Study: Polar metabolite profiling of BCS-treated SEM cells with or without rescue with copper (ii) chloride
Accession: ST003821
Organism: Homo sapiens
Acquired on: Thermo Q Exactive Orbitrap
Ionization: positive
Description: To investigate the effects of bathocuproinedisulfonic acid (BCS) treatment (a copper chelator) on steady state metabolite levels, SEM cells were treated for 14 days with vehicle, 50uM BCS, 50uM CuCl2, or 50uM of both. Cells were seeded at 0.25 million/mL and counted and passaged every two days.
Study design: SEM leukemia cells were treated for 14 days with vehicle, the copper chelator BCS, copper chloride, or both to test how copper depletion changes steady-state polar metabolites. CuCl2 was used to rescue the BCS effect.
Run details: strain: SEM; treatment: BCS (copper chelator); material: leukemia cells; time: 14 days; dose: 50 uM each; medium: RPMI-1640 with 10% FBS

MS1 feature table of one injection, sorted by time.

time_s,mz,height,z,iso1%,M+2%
122,570.353,2.5e5,-,-,-
122,271.206,2.5e5,-,-,-
122,267.159,2.2e5,-,-,-
122,507.200,2.0e5,-,-,-
124,330.336,7.4e5,-,-,-
124,114.037,6.2e5,-,-,-
124,214.180,6.1e5,-,-,-
124,207.159,5.8e5,-,-,-
124,155.107,4.7e5,-,-,-
124,259.169,4.3e5,-,-,-
124,351.215,3.9e5,-,-,-
124,113.060,3.9e5,-,-,-
124,173.081,3.8e5,-,-,-
124,373.060,3.7e5,-,-,-
124,139.075,3.2e5,-,-,-
124,191.143,3.0e5,-,-,-
124,91.054,3.0e5,-,-,-
124,115.075,2.4e5,-,-,-
125,169.086,6.9e5,-,-,-
125,473.082,6.2e5,-,-,-
125,228.123,6.1e5,-,-,-
125,815.692,6.1e5,1,47,-
125,331.153,4.5e5,-,-,-
125,241.170,4.2e5,-,-,-
125,252.060,4.0e5,-,-,-
125,295.210,3.9e5,-,-,-
125,200.165,3.2e5,-,-,-
125,648.625,3.1e5,-,-,-
125,239.175,2.9e5,-,-,-
125,397.163,2.2e5,-,-,-
125,147.080,1.8e5,-,-,-
127,357.132,6.9e5,-,-,-
127,220.133,6.2e5,-,-,-
127,564.356,5.8e5,-,-,-
127,249.159,3.4e5,-,-,-
127,608.384,3.4e5,-,-,-
127,225.160,3.2e5,-,-,-
127,324.164,3.1e5,-,-,-
127,318.205,2.9e5,-,-,-
127,283.165,2.7e5,-,-,-
127,186.149,1.8e5,-,-,-
127,189.091,1.7e5,-,-,-
128,223.180,6.6e5,-,-,-
128,275.164,5.8e5,-,-,-
128,309.126,5.6e5,-,-,-
128,308.232,5.4e5,-,-,-
128,230.117,4.1e5,-,-,-
128,168.138,2.8e5,-,-,-
128,494.324,2.7e5,-,-,-
128,433.195,2.6e5,-,-,-
128,240.143,2.3e5,-,-,-
128,328.109,2.1e5,-,-,-
128,946.710,2.1e5,-,-,-
128,373.127,1.7e5,-,-,-
130,183.102,6.9e5,-,-,-
130,375.142,6.5e5,-,-,-
130,395.994,6.1e5,-,-,-
130,413.020,5.2e5,-,-,-
130,180.175,4.8e5,-,-,-
130,220.108,4.3e5,-,-,-
130,208.169,3.8e5,-,-,-
130,163.148,3.2e5,-,-,-
130,181.159,3.0e5,-,-,-
130,650.642,1.7e5,-,-,-
131,302.243,8.2e5,-,-,-
131,590.258,4.8e5,-,-,-
131,193.061,3.9e5,-,-,-
131,346.156,3.2e5,-,-,-
131,149.117,2.9e5,-,-,-
131,279.170,2.7e5,-,-,-
131,209.138,2.5e5,-,-,-
131,249.148,1.6e5,-,-,-
133,274.274,7.7e5,-,-,-
133,299.075,6.8e5,-,-,-
133,126.055,4.7e5,-,-,-
133,196.118,3.8e5,-,-,-
133,359.148,3.7e5,-,-,-
133,269.185,3.7e5,-,-,-
133,184.052,3.6e5,-,-,-
133,238.044,3.6e5,-,-,-
133,391.137,3.5e5,-,-,-
133,158.081,3.3e5,-,-,-
133,345.132,2.7e5,-,-,-
133,681.477,1.8e5,-,-,-
133,450.321,1.7e5,-,-,-
133,276.195,1.6e5,-,-,-
134,221.165,5.5e5,-,-,-
134,210.170,4.1e5,-,-,-
134,223.154,3.8e5,-,-,-
134,247.088,3.4e5,-,-,-
134,208.112,2.7e5,-,-,-
134,329.101,2.7e5,-,-,-
134,664.454,2.4e5,-,-,-
134,231.124,2.3e5,-,-,-
134,499.099,2.0e5,-,-,-
134,151.039,1.8e5,-,-,-
134,166.123,1.8e5,-,-,-
136,165.102,7.2e5,-,-,-
136,266.223,6.7e5,-,-,-
136,327.200,5.4e5,-,-,-
136,165.112,4.8e5,-,-,-
136,341.137,4.7e5,-,-,-
136,208.133,4.7e5,-,-,-
136,152.128,4.5e5,-,-,-
136,190.098,3.8e5,-,-,-
136,286.058,3.6e5,-,-,-
136,257.065,3.5e5,-,-,-
136,144.138,3.2e5,-,-,-
136,347.111,3.1e5,-,-,-
136,123.100,3.1e5,-,-,-
136,156.138,3.1e5,-,-,-
136,73.065,3.0e5,-,-,-
136,502.243,2.3e5,-,-,-
136,232.108,2.2e5,-,-,-
136,177.055,1.9e5,-,-,-
136,221.081,1.8e5,-,-,-
136,187.097,1.7e5,-,-,-
136,158.118,1.7e5,-,-,-
136,184.170,1.7e5,-,-,-
137,516.008,7.4e5,-,-,-
137,230.175,7.1e5,-,-,-
137,534.234,7.0e5,-,-,-
137,319.117,5.9e5,-,-,-
137,451.062,5.7e5,-,-,-
137,370.015,5.3e5,-,-,-
137,307.188,5.2e5,-,-,-
137,219.057,5.1e5,-,-,-
137,481.185,4.2e5,-,-,-
137,354.237,4.1e5,-,-,-
137,152.107,3.7e5,-,-,-
137,280.238,3.7e5,-,-,-
137,131.049,2.9e5,-,-,-
137,164.082,2.8e5,-,-,-
137,518.004,2.5e5,-,-,-
137,179.070,2.2e5,-,-,-
137,343.116,2.1e5,-,-,-
137,154.123,2.0e5,-,-,-
137,136.076,1.9e5,-,-,-
137,213.123,1.9e5,-,-,-
137,107.070,1.7e5,-,-,-
137,198.113,1.7e5,-,-,-
139,184.060,7.2e5,-,-,-
139,179.128,6.8e5,-,-,-
139,313.967,6.2e5,-,-,-
139,400.242,5.9e5,-,-,-
139,315.010,5.8e5,-,-,-
139,197.128,4.5e5,-,-,-
139,295.164,4.4e5,-,-,-
139,237.160,3.9e5,-,-,-
139,485.083,3.8e5,-,-,-
139,194.118,3.7e5,-,-,-
139,555.041,3.6e5,-,-,-
139,180.102,3.2e5,-,-,-
139,352.059,3.1e5,-,-,-
139,165.066,2.9e5,-,-,-
139,280.100,2.8e5,-,-,-
139,253.154,2.5e5,-,-,-
139,309.205,2.4e5,-,-,-
139,126.091,2.4e5,-,-,-
139,241.154,2.2e5,-,-,-
139,156.102,1.9e5,-,-,-
139,168.102,1.9e5,-,-,-
139,200.128,1.8e5,-,-,-
139,123.092,1.8e5,-,-,-
139,125.096,1.6e5,-,-,-
140,151.087,8.3e5,-,-,-
140,174.149,8.3e5,-,-,-
140,241.082,8.1e5,-,-,-
140,245.138,7.9e5,-,-,-
140,404.074,7.9e5,-,-,-
140,310.248,7.8e5,-,-,-
140,308.069,7.7e5,-,-,-
140,367.004,6.2e5,-,-,-
140,310.103,6.0e5,-,-,-
140,227.128,5.7e5,-,-,-
140,197.092,5.6e5,-,-,-
140,215.139,5.4e5,-,-,-
140,133.076,4.0e5,-,-,-
140,535.023,3.7e5,-,-,-
140,170.118,3.5e5,-,-,-
140,227.103,3.5e5,-,-,-
140,177.066,3.5e5,-,-,-
140,227.988,3.1e5,-,-,-
140,136.039,3.1e5,-,-,-
140,124.063,2.8e5,-,-,-
140,186.113,2.7e5,-,-,-
140,142.123,2.6e5,-,-,-
140,326.025,2.5e5,-,-,-
140,304.109,2.5e5,-,-,-
140,128.107,2.5e5,-,-,-
140,471.067,2.4e5,-,-,-
140,184.133,2.4e5,-,-,-
140,151.075,1.9e5,-,-,-
140,267.170,1.7e5,-,-,-
140,247.119,1.2e5,-,-,-
140,140.107,1.2e5,-,-,-
142,133.086,7.1e5,-,-,-
142,177.112,5.2e5,-,-,-
142,208.108,3.5e5,-,-,-
142,179.082,1.6e5,-,-,-
